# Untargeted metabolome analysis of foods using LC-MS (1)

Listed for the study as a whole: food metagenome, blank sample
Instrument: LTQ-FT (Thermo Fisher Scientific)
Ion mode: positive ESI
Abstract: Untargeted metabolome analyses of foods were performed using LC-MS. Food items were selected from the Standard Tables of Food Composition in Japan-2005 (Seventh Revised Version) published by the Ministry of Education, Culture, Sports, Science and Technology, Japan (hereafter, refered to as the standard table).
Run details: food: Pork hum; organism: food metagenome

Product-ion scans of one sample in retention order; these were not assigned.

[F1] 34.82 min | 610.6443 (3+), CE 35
- big peaks (50-100%): 806.4547; 863.1794
- mid-size peaks (10-50%): 539.1669; 566.6246; 575.7667; 599.0668; 684.8340; 807.1049
- small peaks (0-10%): 749.6599; 808.0424

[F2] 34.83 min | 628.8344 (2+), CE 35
- big peaks (50-100%): 567.6636; 576.3177; 577.0086; 619.8981; 620.5331; 941.4604
- mid-size peaks (10-50%): 519.9630; 562.5279; 611.2723; 942.5413

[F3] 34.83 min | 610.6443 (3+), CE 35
- big peaks (50-100%): 806.7084; 862.9783; 863.7203
- mid-size peaks (10-50%): 539.3241; 575.8182; 808.0676
- small peaks (0-10%): 572.9315; 576.6797; 685.0972; 749.8040

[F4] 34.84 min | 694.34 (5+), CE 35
- big peaks (50-100%): 808.3217; 836.6207
- mid-size peaks (10-50%): 665.6143; 672.8124; 683.3309; 803.6599; 812.9647; 829.6931; 832.1810; 1915.3464

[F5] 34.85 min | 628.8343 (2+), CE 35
- big peaks (50-100%): 567.5593; 576.3406; 620.0009; 941.4761
- mid-size peaks (10-50%): 497.8943; 511.0065; 519.9681; 562.5708; 576.9980; 840.4874

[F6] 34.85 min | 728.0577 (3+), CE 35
- big peaks (50-100%): 862.2806; 1972.7511
- mid-size peaks (10-50%): 651.1738; 679.5956; 805.7339; 882.5554; 954.8265; 1018.6708; 1019.4384; 1994.5394

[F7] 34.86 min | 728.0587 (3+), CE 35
- big peaks (50-100%): 862.0649; 1018.9003; 1950.3702
- mid-size peaks (10-50%): 696.7230; 862.6771; 954.8642; 1840.5782; 1916.4045; 1968.2301; 1997.8783

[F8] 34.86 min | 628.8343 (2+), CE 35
- big peaks (50-100%): 567.7083; 576.5529; 619.8970; 941.5224
- mid-size peaks (10-50%): 498.0340; 519.8992; 562.6308; 568.5263; 620.6197; 942.5173

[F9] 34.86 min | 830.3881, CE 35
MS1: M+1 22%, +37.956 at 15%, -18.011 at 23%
- big peaks (50-100%): 517.2090; 695.3050; 696.4067; 713.3351; 812.3239
- mid-size peaks (10-50%): 314.3072; 499.2302; 794.3660; 795.3260; 813.4276

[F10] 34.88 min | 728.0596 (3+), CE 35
- big peaks (50-100%): 862.3625; 954.8686; 1019.3287
- mid-size peaks (10-50%): 651.0979; 716.6753; 762.2355; 805.7477; 863.2112; 882.5610; 1018.6060

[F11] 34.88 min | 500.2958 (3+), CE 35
- big peaks (50-100%): 601.6381
- mid-size peaks (10-50%): 439.1431; 658.1071
- small peaks (0-10%): 298.3012; 401.6096; 471.5127; 553.1463; 593.0497; 684.2650; 892.6033

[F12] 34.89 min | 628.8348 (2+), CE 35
- big peaks (50-100%): 567.5678; 576.4131; 941.5649
- mid-size peaks (10-50%): 316.2661; 497.8800; 511.0530; 553.5446; 562.3647; 619.9417; 942.5873

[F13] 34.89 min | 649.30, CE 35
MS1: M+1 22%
- big peaks (50-100%): 613.3246; 631.2346
- mid-size peaks (10-50%): 498.1891; 516.2277
- small peaks (0-10%): 567.6534; 615.8657; 628.4738; 637.4019; 639.4980; 640.3799

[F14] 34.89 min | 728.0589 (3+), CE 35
- big peaks (50-100%): 862.2437; 954.8062; 1018.8187
- mid-size peaks (10-50%): 650.8270; 679.6229; 716.3338; 762.2545; 805.5099; 882.6055; 1930.4514

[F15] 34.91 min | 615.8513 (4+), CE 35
- big peaks (50-100%): 583.4189; 739.8564
- mid-size peaks (10-50%): 555.1381; 576.4144; 600.3317; 777.5162; 1968.9070
- small peaks (0-10%): 578.9231; 1893.2502; 1974.4425

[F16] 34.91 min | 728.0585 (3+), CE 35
- big peaks (50-100%): 862.2647; 954.8911; 1018.9251
- mid-size peaks (10-50%): 651.0419; 679.5338; 805.7046; 863.1127; 882.5681; 1019.8330; 1901.5897

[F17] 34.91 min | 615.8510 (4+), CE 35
- big peaks (50-100%): 583.4251; 739.9752
- mid-size peaks (10-50%): 555.1517; 777.6520
- small peaks (0-10%): 576.3030; 579.1046; 600.4534; 701.8978; 739.3265; 1962.4735

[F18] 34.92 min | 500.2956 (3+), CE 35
- big peaks (50-100%): 601.4643
- mid-size peaks (10-50%): 298.1597; 439.1638; 602.1313; 658.1706
- small peaks (0-10%): 447.0240; 471.4427; 535.3050; 592.9076; 892.6282

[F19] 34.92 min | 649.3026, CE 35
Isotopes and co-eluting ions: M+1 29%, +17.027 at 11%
- big peaks (50-100%): 613.3333; 631.2586
- mid-size peaks (10-50%): 328.0740; 415.2318; 498.1378; 635.4768
- small peaks (0-10%): 515.8910; 536.3575; 581.1112; 590.4882

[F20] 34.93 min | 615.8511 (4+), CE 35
- big peaks (50-100%): 583.3597; 739.7571
- mid-size peaks (10-50%): 555.1166; 600.5015; 777.5495
- small peaks (0-10%): 431.9048; 576.3525; 701.8503; 771.7452; 776.9385

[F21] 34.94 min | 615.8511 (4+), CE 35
- big peaks (50-100%): 583.4474; 739.8472
- mid-size peaks (10-50%): 555.1013; 600.3505; 777.5036; 1980.2902
- small peaks (0-10%): 550.0790; 576.4691; 701.8057; 778.3015

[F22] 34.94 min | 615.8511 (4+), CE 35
- big peaks (50-100%): 583.2937; 739.7796
- mid-size peaks (10-50%): 554.9771; 600.3568; 777.4563
- small peaks (0-10%): 571.9110; 576.3121; 658.7089; 701.8444; 1963.5795

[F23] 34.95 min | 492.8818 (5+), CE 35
- big peaks (50-100%): 583.3666
- mid-size peaks (10-50%): 437.4522; 465.5868; 549.9174; 555.0730; 739.7319
- small peaks (0-10%): 412.8253; 480.3803; 715.3405; 1978.6024

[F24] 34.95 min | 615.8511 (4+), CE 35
- big peaks (50-100%): 583.4842; 739.9955
- mid-size peaks (10-50%): 555.2184; 600.5198; 777.6967
- small peaks (0-10%): 572.1718; 576.2477; 579.1173; 701.8012; 739.3809

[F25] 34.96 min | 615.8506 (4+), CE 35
- big peaks (50-100%): 583.3731; 739.8483
- mid-size peaks (10-50%): 555.0605; 600.4661; 777.5744
- small peaks (0-10%): 576.3583; 647.1649; 658.8014; 701.7574; 1977.1018

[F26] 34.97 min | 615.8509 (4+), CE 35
- big peaks (50-100%): 583.2530; 739.6685; 777.3685
- mid-size peaks (10-50%): 554.9715; 576.2392; 600.3687; 1946.1039; 1961.6687
- small peaks (0-10%): 658.5055; 701.6499

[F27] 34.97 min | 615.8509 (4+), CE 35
- big peaks (50-100%): 583.4394
- mid-size peaks (10-50%): 555.0810; 600.4603; 739.6879; 740.3399; 777.4911
- small peaks (0-10%): 576.2358; 578.9767; 702.0218; 771.6261

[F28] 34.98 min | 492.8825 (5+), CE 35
- big peaks (50-100%): 1986.2821
- mid-size peaks (10-50%): 437.3952; 549.9462; 583.3467
- small peaks (0-10%): 412.6412; 465.6913; 555.0546; 739.7553; 1979.5717; 1990.5026

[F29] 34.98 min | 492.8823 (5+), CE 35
- big peaks (50-100%): 583.3563
- mid-size peaks (10-50%): 437.4359; 465.7278; 550.0119; 555.2069; 739.6429; 1948.7635; 1989.9091
- small peaks (0-10%): 412.6151; 579.0743

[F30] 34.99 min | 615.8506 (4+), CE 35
- big peaks (50-100%): 583.3300; 739.6723
- mid-size peaks (10-50%): 554.9983; 600.3756; 777.4368; 1985.1464; 1987.7395; 1994.3885
- small peaks (0-10%): 582.7101; 1895.8517

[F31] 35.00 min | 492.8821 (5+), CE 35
- big peaks (50-100%): 583.3130
- mid-size peaks (10-50%): 437.4297; 465.6538; 549.9458; 555.0544; 739.7660
- small peaks (0-10%): 412.6621; 578.9282; 1985.1931; 1988.1522

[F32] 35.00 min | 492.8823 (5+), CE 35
- big peaks (50-100%): 583.2193
- mid-size peaks (10-50%): 437.3402; 465.7092; 549.8729; 555.0095; 739.6741; 1994.6385
- small peaks (0-10%): 578.9119; 1978.8395; 1995.5380

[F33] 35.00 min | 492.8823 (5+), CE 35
- big peaks (50-100%): 583.3503; 1981.3346
- mid-size peaks (10-50%): 437.4319; 465.7258; 549.9255; 555.1331; 739.7742; 1990.9828
- small peaks (0-10%): 412.7237; 1963.1439

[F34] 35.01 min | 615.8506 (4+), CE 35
- big peaks (50-100%): 583.4701; 739.8917
- mid-size peaks (10-50%): 555.2723; 576.4643; 600.5731; 777.6772; 1870.8365; 1964.5765; 1984.4445; 1993.0016

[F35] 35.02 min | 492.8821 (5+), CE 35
- big peaks (50-100%): 583.4073
- mid-size peaks (10-50%): 437.4978; 465.8003; 550.0025; 555.0765; 739.6816; 1960.3093; 1969.5227; 1982.0514
- small peaks (0-10%): 412.7427

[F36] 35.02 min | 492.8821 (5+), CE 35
- big peaks (50-100%): 583.2945
- mid-size peaks (10-50%): 437.3559; 465.6405; 549.8661; 555.0046; 739.6671; 1904.0735; 1991.8707
- small peaks (0-10%): 412.7911; 1991.2421

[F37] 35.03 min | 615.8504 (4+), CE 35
- big peaks (50-100%): 583.4749; 739.9431
- mid-size peaks (10-50%): 555.1331; 576.5004; 600.5035; 777.3890; 778.0027; 1957.2742; 1978.4875; 1982.1051

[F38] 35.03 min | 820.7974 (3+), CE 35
- big peaks (50-100%): 777.5475
- mid-size peaks (10-50%): 647.2735; 739.8065; 771.6650; 809.4454; 1920.2872; 1951.9147; 1971.7047; 1980.0037; 1999.3015

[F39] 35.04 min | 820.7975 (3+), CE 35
- big peaks (50-100%): 777.7863
- mid-size peaks (10-50%): 647.3358; 739.6505; 771.9539; 777.1825; 809.5610; 1959.0896; 1970.8229; 1971.7351; 1998.4548

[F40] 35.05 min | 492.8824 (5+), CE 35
- big peaks (50-100%): 583.2668
- mid-size peaks (10-50%): 437.3821; 465.6490; 549.8510; 554.9911; 739.6768; 1941.7625; 1997.2059
- small peaks (0-10%): 1925.5564; 1985.0262

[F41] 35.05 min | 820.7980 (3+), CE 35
- big peaks (50-100%): 777.5225
- mid-size peaks (10-50%): 647.2415; 739.8343; 768.2405; 771.6127; 809.7856; 930.3586; 1842.0948; 1925.9075; 1981.2805

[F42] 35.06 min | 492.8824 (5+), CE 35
- big peaks (50-100%): 583.4973
- mid-size peaks (10-50%): 412.7556; 437.5191; 465.7759; 549.9402; 555.2490; 582.8891; 739.7712; 1951.2986; 1981.0276

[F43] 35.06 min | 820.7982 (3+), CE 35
- big peaks (50-100%): 777.4177
- mid-size peaks (10-50%): 647.2176; 739.7088; 771.6176; 809.4210; 873.7670; 1865.0911; 1972.8754
- small peaks (0-10%): 733.8635; 930.1301

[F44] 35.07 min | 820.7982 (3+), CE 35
- big peaks (50-100%): 777.5585
- mid-size peaks (10-50%): 647.0982; 739.8137; 771.5425; 778.3433; 809.3070; 930.3303; 1969.6643; 1983.0123; 1987.8845

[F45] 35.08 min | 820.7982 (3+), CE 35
- big peaks (50-100%): 777.5330
- mid-size peaks (10-50%): 647.2470; 739.9568; 768.2217; 771.6072; 809.6258; 930.3489; 1977.0880; 1993.5175
- small peaks (0-10%): 1988.5668

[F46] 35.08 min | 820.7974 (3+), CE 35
- big peaks (50-100%): 777.5593
- mid-size peaks (10-50%): 739.7546; 771.7991; 809.8419; 1961.3866; 1984.1726; 1992.5792
- small peaks (0-10%): 647.2161; 768.4102; 1104.4253

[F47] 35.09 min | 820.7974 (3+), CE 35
- big peaks (50-100%): 777.4289
- mid-size peaks (10-50%): 647.0198; 739.7330; 771.6227; 809.3889; 873.9195; 930.3018; 1916.5311; 1994.9724; 1998.8831

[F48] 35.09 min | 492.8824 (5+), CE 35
- big peaks (50-100%): 583.4523
- mid-size peaks (10-50%): 437.5013; 465.7173; 549.9749; 555.1185; 739.7960
- small peaks (0-10%): 412.6638; 480.4267; 550.6188; 1972.4901

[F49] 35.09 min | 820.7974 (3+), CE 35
- big peaks (50-100%): 777.6063
- mid-size peaks (10-50%): 647.3391; 739.6821; 772.0833; 809.6354; 930.4788; 1960.8977; 1984.6936; 1992.2474
- small peaks (0-10%): 1913.6827

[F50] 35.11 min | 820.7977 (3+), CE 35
- big peaks (50-100%): 777.3836
- mid-size peaks (10-50%): 647.2217; 739.7125; 771.6547; 930.4045; 1919.7677; 1951.5614; 1981.6886; 1991.6603; 1994.8839

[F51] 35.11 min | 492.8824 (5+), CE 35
- big peaks (50-100%): 583.4253
- mid-size peaks (10-50%): 437.4474; 465.7865; 550.0529; 555.1489; 739.7078
- small peaks (0-10%): 412.7001; 576.5190; 1976.5487; 1989.6508

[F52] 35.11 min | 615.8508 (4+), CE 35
- big peaks (50-100%): 583.5665; 739.9438
- mid-size peaks (10-50%): 555.0440; 582.9596; 600.5008; 777.4384; 778.2516
- small peaks (0-10%): 555.6799; 658.7667; 701.7158

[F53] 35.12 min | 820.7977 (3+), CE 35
- big peaks (50-100%): 777.5390; 1984.4407
- mid-size peaks (10-50%): 739.8860; 771.8264; 778.3418; 809.4048; 873.8843; 1966.8932; 1980.8236; 1989.9296

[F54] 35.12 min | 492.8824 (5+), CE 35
- big peaks (50-100%): 583.4898
- mid-size peaks (10-50%): 437.5262; 550.1114; 554.9717; 739.7885; 1960.8386; 1991.2255
- small peaks (0-10%): 412.8614; 465.6812; 1957.6184

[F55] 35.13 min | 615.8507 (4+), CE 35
- big peaks (50-100%): 583.5508
- mid-size peaks (10-50%): 555.0975; 739.6981; 740.3659; 777.4656; 778.0926; 1996.5388
- small peaks (0-10%): 555.7760; 600.4316; 701.7024

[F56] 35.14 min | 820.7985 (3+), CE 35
- big peaks (50-100%): 777.5892
- mid-size peaks (10-50%): 647.2784; 739.7115; 772.0862; 809.7320
- small peaks (0-10%): 740.4427; 873.7199; 930.3325; 1051.8907; 1976.7489

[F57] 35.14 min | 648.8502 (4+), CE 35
- big peaks (50-100%): 793.0828; 1996.9789
- mid-size peaks (10-50%): 635.7446; 640.1026; 678.3331
- small peaks (0-10%): 634.8289; 702.1335; 1957.5795; 1985.7634; 1987.0271

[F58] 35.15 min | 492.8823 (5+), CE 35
- big peaks (50-100%): 583.4875
- mid-size peaks (10-50%): 437.5741; 465.8240; 550.0746; 555.1845; 739.7276
- small peaks (0-10%): 412.7703; 740.3649; 1915.2377; 1996.5237

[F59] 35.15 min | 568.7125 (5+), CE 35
- big peaks (50-100%): 521.0402
- mid-size peaks (10-50%): 524.3868; 591.6744; 594.8123; 700.4928; 701.1342; 712.2449; 721.1385; 1965.0062; 1997.1193

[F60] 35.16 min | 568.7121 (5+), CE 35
- big peaks (50-100%): 521.1039; 1983.1537
- mid-size peaks (10-50%): 524.3736; 554.8964; 591.7042; 594.8903; 700.6213; 721.1602; 1969.1378; 1999.5638

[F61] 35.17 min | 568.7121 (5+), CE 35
- big peaks (50-100%): 520.9745; 1962.0016
- mid-size peaks (10-50%): 700.6035; 721.1640; 1966.7629; 1976.4679; 1982.7120; 1993.4200; 1995.2428; 1998.6472

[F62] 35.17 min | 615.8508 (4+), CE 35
- big peaks (50-100%): 583.5334
- mid-size peaks (10-50%): 555.2147; 576.4024; 582.9188; 600.4837; 739.4638; 740.1758; 777.6902; 1975.9885
- small peaks (0-10%): 1997.8391

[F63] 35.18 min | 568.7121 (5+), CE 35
- big peaks (50-100%): 521.0623
- mid-size peaks (10-50%): 535.1706; 543.2320; 551.2558; 648.2396; 700.3420; 701.0234; 712.4201; 721.2177; 1981.5841

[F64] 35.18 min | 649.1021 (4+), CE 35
- big peaks (50-100%): 793.4711; 1963.7338
- mid-size peaks (10-50%): 640.2554; 678.3369; 787.2553; 792.8135; 1934.2269; 1961.7615; 1976.2747; 1999.9382

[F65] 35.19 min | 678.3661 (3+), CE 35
- big peaks (50-100%): 618.3138; 926.8374
- mid-size peaks (10-50%): 580.1190; 612.3981; 640.9167; 869.0283; 869.7897; 927.5556; 1952.8153; 1998.9178

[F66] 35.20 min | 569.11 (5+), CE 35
- big peaks (50-100%): 521.0464
- mid-size peaks (10-50%): 543.2877; 591.8865; 700.3232; 701.2628; 721.1398; 1881.8240; 1964.4425; 1981.2507; 1984.5961

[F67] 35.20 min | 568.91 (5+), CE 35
- big peaks (50-100%): 521.0754
- mid-size peaks (10-50%): 534.9539; 543.3244; 591.6601; 700.6044; 720.9208; 1913.5090; 1977.3451; 1988.0262; 1989.1775

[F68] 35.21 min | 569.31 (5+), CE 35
- big peaks (50-100%): 520.9318; 1997.8529
- mid-size peaks (10-50%): 521.6597; 524.3510; 535.0955; 543.2510; 626.9862; 721.1653; 1994.1370; 1998.5060

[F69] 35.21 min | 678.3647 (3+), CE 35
- big peaks (50-100%): 618.2378; 926.8205
- mid-size peaks (10-50%): 641.0149; 833.6832; 869.3378; 917.9116; 1963.3967; 1970.3246; 1971.8704; 1996.6077

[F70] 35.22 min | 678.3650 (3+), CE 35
- big peaks (50-100%): 618.3152; 869.2522; 926.8657; 1936.6976
- mid-size peaks (10-50%): 870.2188; 912.1928; 1933.0143; 1957.4244; 1967.4257; 1996.5492

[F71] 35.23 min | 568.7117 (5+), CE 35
- big peaks (50-100%): 521.0214; 1999.7943
- mid-size peaks (10-50%): 700.7225; 705.8013; 721.1597; 1951.6633; 1962.1749; 1981.5291; 1990.1604; 1992.5280

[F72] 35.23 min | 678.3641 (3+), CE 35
- big peaks (50-100%): 618.2325; 869.1915; 926.8010; 1994.7926
- mid-size peaks (10-50%): 666.8212; 833.7050; 1909.3209; 1912.7396; 1974.9840; 1989.6438

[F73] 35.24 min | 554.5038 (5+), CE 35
- big peaks (50-100%): 485.4960; 1976.2452; 1993.6449
- mid-size peaks (10-50%): 534.8835; 591.6323; 594.8564; 721.1722; 1857.1200; 1955.3367; 1960.7843

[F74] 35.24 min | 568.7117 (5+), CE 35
- big peaks (50-100%): 521.0119
- mid-size peaks (10-50%): 543.2844; 591.7526; 594.9276; 627.0900; 700.6190; 721.2586; 1864.0228; 1976.2375; 1997.6282

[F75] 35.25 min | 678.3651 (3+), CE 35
- big peaks (50-100%): 618.3206; 926.8372
- mid-size peaks (10-50%): 667.0481; 869.2709; 918.1077; 927.6920; 1984.2406; 1993.4758; 1994.2142; 1999.1740

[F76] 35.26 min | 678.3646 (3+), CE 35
- big peaks (50-100%): 618.2601; 926.7868; 1990.4050
- mid-size peaks (10-50%): 640.9671; 666.7402; 776.7328; 833.7562; 869.3093; 1935.1136; 1985.4369

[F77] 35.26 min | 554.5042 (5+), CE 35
- big peaks (50-100%): 485.5191
- mid-size peaks (10-50%): 535.0541; 591.7191; 594.8677; 665.1469; 721.1749; 1901.8367; 1954.5051; 1980.5563; 1998.3573

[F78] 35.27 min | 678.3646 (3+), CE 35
- big peaks (50-100%): 618.7214; 869.3257; 926.5372; 927.4712
- mid-size peaks (10-50%): 618.0468; 641.0101; 870.1804; 1888.9762; 1972.0789; 1974.5043

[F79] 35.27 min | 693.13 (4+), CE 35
- big peaks (50-100%): 485.5967; 900.8356
- mid-size peaks (10-50%): 660.9498; 901.5776; 969.6096; 1910.9735; 1956.9490; 1984.2509; 1991.8192; 1993.8500

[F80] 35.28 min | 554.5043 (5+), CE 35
- big peaks (50-100%): 485.5248; 1939.2828
- mid-size peaks (10-50%): 535.1537; 591.5837; 647.6550; 665.1885; 721.6791; 1971.0836; 1979.8601; 1993.9008

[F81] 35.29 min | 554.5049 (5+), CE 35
- big peaks (50-100%): 485.5446; 1980.4954
- mid-size peaks (10-50%): 534.9276; 591.6435; 600.8550; 647.5128; 721.2480; 1972.5813; 1991.0603; 1993.8043

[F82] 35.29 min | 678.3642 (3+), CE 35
- big peaks (50-100%): 618.3629; 927.0118
- mid-size peaks (10-50%): 666.8448; 833.7017; 869.2939; 870.2463; 917.8682; 1958.8524; 1969.7174; 1991.6530

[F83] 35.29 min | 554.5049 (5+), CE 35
- big peaks (50-100%): 485.4944
- mid-size peaks (10-50%): 528.9766; 535.0833; 591.6520; 594.8626; 600.8253; 665.2001; 712.1253; 721.1423; 1937.3131

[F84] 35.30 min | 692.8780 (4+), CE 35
- big peaks (50-100%): 485.5499; 900.8126
- mid-size peaks (10-50%): 591.6561; 661.1757; 891.7706; 901.7122; 969.6763; 1959.6028; 1962.7604; 1968.9210

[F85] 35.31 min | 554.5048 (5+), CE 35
- big peaks (50-100%): 485.5306; 1984.2863
- mid-size peaks (10-50%): 529.1223; 534.9048; 591.6226; 648.5548; 665.1891; 1864.7543; 1980.6566; 1993.2919

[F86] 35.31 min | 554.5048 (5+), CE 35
- big peaks (50-100%): 485.5447
- mid-size peaks (10-50%): 535.0536; 591.6651; 595.0661; 601.1849; 648.6706; 665.5912; 721.1671; 1957.5905; 1991.0751

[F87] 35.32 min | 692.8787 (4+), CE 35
- big peaks (50-100%): 485.4795; 900.7835
- mid-size peaks (10-50%): 591.5510; 872.4795; 891.8342; 901.7195; 969.5950; 1932.3146; 1986.2838; 1998.2281

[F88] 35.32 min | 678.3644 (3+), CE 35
- big peaks (50-100%): 618.4201; 869.3232; 926.8814
- mid-size peaks (10-50%): 580.4100; 833.8191; 912.3191; 927.7470; 1970.2034; 1981.5856; 1994.0131

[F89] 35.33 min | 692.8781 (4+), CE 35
- big peaks (50-100%): 485.5718; 900.8243; 1999.4125
- mid-size peaks (10-50%): 892.1021; 901.6933; 969.6841; 1884.7659; 1922.0558; 1946.4490; 1969.1067

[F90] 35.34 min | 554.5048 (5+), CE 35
- big peaks (50-100%): 485.5839
- mid-size peaks (10-50%): 535.1136; 591.7289; 600.9860; 648.5769; 665.1664; 721.2143; 1856.0765; 1972.6565; 1989.0120

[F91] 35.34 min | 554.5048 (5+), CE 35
- big peaks (50-100%): 485.3785; 486.0618; 528.9706; 535.0261; 665.2090; 720.9929; 1948.7693; 1973.3265; 1996.2003
- mid-size peaks (10-50%): 591.5241

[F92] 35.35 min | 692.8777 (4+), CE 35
- big peaks (50-100%): 485.3555; 900.7964
- mid-size peaks (10-50%): 486.0472; 892.4453; 901.5811; 969.5988; 1854.2721; 1910.1490; 1993.2460; 1997.1096

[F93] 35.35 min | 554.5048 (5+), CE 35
- big peaks (50-100%): 485.5181
- mid-size peaks (10-50%): 518.2822; 528.8561; 535.0313; 591.6583; 594.9357; 600.8616; 647.5032; 665.1401; 721.1374

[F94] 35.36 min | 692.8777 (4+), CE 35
- big peaks (50-100%): 485.5004; 900.5496; 901.2166; 1994.7262
- mid-size peaks (10-50%): 591.5981; 842.8025; 872.6589; 892.0152; 969.6433; 1986.3468

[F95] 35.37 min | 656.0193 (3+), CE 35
- big peaks (50-100%): 612.7405; 739.7418; 918.7492
- mid-size peaks (10-50%): 606.8737; 641.3153; 644.7250; 683.1920; 796.8599; 861.2190; 862.1309

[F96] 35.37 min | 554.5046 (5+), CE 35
- big peaks (50-100%): 485.5258; 1971.3593
- mid-size peaks (10-50%): 529.1169; 534.8572; 591.5839; 594.9818; 665.1988; 721.1931; 1983.5138; 1996.2411

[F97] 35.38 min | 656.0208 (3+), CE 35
- big peaks (50-100%): 612.6748; 861.3094; 918.4431
- mid-size peaks (10-50%): 606.9438; 633.5932; 641.2683; 644.6041; 682.9979; 739.6426; 919.1135

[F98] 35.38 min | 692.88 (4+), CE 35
- big peaks (50-100%): 485.4993; 900.8860
- mid-size peaks (10-50%): 591.4860; 891.8675; 969.6453; 1892.1736; 1926.7960; 1980.9216; 1987.2614; 1989.6869

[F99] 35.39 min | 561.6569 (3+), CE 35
- big peaks (50-100%): 693.6937
- mid-size peaks (10-50%): 494.7261; 500.5845; 517.4919; 636.1005; 684.7491; 694.5803; 741.2493; 784.5618; 785.1653

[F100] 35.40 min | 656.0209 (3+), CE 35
- big peaks (50-100%): 612.6274; 739.6654; 918.4810; 919.1989
- mid-size peaks (10-50%): 607.3774; 613.3132; 644.6965; 860.9935; 861.6946; 1768.0380

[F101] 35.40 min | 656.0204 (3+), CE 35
- big peaks (50-100%): 612.7119; 918.4832
- mid-size peaks (10-50%): 641.2471; 644.5314; 683.2297; 739.4747; 861.0961; 861.7772; 1849.3683; 1924.6893

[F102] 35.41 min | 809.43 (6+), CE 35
- big peaks (50-100%): 911.9583
- mid-size peaks (10-50%): 778.9621; 850.1300; 872.5836; 908.7023; 911.2366; 1064.2417; 1095.5001; 1962.0167; 1993.1086

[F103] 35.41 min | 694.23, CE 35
- big peaks (50-100%): 485.5833; 657.9373
- mid-size peaks (10-50%): 486.5211; 624.5014; 636.0151; 658.6298; 665.5665; 668.0025; 679.2762; 683.2571

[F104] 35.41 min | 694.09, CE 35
- big peaks (50-100%): 485.7414; 657.9689
- mid-size peaks (10-50%): 486.5196; 517.7927; 624.1718; 661.2364; 664.7667; 665.4882; 675.3776; 681.6876

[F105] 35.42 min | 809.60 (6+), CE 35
- big peaks (50-100%): 779.1326; 912.0876
- mid-size peaks (10-50%): 760.0930; 849.9963; 908.4931; 910.5996; 939.7075; 1062.2341; 1095.7900; 1969.8279

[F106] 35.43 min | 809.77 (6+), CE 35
- big peaks (50-100%): 912.0135; 1989.1600
- mid-size peaks (10-50%): 760.1962; 779.1053; 908.3240; 910.8909; 1095.8757; 1970.6476; 1982.7072; 1997.0089

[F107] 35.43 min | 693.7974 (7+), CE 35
- big peaks (50-100%): 485.5818; 657.9282; 757.0490; 760.1900; 780.1034; 822.1760; 900.9551; 1928.7313
- mid-size peaks (10-50%): 775.9484; 778.9692

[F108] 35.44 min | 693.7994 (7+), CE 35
- big peaks (50-100%): 657.9620; 760.3010; 822.1732
- mid-size peaks (10-50%): 757.3027; 776.1447; 779.1103; 780.0807; 900.8477; 1983.8810; 1991.2122

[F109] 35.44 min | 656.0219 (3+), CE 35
- big peaks (50-100%): 612.7166; 861.2004; 918.4896; 1957.5565
- mid-size peaks (10-50%): 606.8257; 644.2662; 645.0131; 683.3105; 739.4252; 919.1566

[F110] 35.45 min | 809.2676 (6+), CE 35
- big peaks (50-100%): 779.0953; 911.9539; 1970.0554; 1984.8951; 1993.6747
- mid-size peaks (10-50%): 760.3027; 908.5713; 910.9360; 1961.8517; 1990.5935

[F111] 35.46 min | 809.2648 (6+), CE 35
- big peaks (50-100%): 912.0866
- mid-size peaks (10-50%): 760.1349; 779.0530; 908.4152; 911.3615; 1062.3875; 1095.5172; 1885.8466; 1964.1780; 1977.5701

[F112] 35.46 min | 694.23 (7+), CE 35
- big peaks (50-100%): 657.9744; 760.2014; 822.0895
- mid-size peaks (10-50%): 757.2404; 779.0206; 780.1021; 1939.8484; 1953.6407; 1996.5480; 1998.5374

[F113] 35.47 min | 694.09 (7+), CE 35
- big peaks (50-100%): 657.9154; 757.1714; 760.1884; 780.2162; 821.9554
- mid-size peaks (10-50%): 779.0262; 901.0182; 1962.6581; 1987.2784; 1990.1805

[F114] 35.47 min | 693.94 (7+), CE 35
- big peaks (50-100%): 657.8849; 760.2387; 822.1371; 1973.2767; 1990.9631
- mid-size peaks (10-50%): 757.1585; 778.8994; 779.9238; 1964.4999; 1967.4993

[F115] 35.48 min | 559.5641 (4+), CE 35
- big peaks (50-100%): 455.8330; 493.5507; 683.1439; 1999.0959
- mid-size peaks (10-50%): 531.4566; 574.5275; 633.6022; 650.3976; 688.0718; 758.5207

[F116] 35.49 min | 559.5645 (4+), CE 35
- big peaks (50-100%): 455.7725; 493.5194; 633.5997; 683.1868
- mid-size peaks (10-50%): 449.7403; 531.5190; 650.2855; 682.4785; 687.8747; 758.4774

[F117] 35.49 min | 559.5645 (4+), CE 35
- big peaks (50-100%): 455.8821; 493.5601; 633.6465; 683.2141; 758.5055
- mid-size peaks (10-50%): 449.9512; 531.5341; 650.3919; 688.0965; 1969.2903

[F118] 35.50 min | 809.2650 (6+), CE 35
- big peaks (50-100%): 779.0226; 911.3565; 912.2065; 1923.0906
- mid-size peaks (10-50%): 821.9865; 908.0512; 1062.1857; 1095.9570; 1952.0330; 1955.6936
